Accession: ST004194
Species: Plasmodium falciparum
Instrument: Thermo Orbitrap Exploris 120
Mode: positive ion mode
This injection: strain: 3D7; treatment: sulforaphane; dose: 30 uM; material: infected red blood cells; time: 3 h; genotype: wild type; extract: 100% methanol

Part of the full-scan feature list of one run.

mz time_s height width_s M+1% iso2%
77.944 723 1.4e6 47 - -
285.241 723 1.2e6 54 34 -
78.056 723 5.3e5 41 - -
360.256 723 4.1e5 32 59 -
409.316 723 3.3e5 24 - -
475.827 724 5.2e5 44 - -
318.202 724 3.5e5 12 - -
298.097 724 2.6e5 28 - -
106.050 725 9.3e5 13 - -
757.251 726 2.4e5 12 - -
475.347 726 2.4e5 7 - -
701.533 726 2.2e5 13 - -
447.068 729 1.0e6 11 17 -
469.050 729 2.3e5 10 - -
502.825 730 3.0e5 7 - -
311.079 730 2.2e5 28 - -
382.866 731 7.8e5 8 - -
508.003 731 3.6e5 14 - -
346.863 731 2.3e5 12 - -
306.871 732 1.6e6 12 - -
426.830 732 4.8e5 9 - -
448.812 732 3.6e5 11 - -
240.925 732 2.7e5 9 - -
284.889 733 1.8e6 11 - -
404.848 733 5.8e5 11 - -
412.835 733 4.6e5 13 - -
262.140 733 3.6e5 11 - -
328.853 734 7.8e5 12 - -
518.800 734 2.7e5 15 - -
474.836 734 2.4e5 13 - -
558.818 734 2.4e5 15 - -
390.853 734 2.2e5 11 - -
352.755 734 3.1e5 25 - -
496.817 734 2.5e5 14 - -
580.800 735 2.9e5 12 - -
434.817 735 2.7e5 14 - -
204.922 736 1.1e6 15 - -
332.869 736 1.0e6 16 - -
416.851 736 3.5e5 14 - -
270.894 736 2.8e5 11 - -
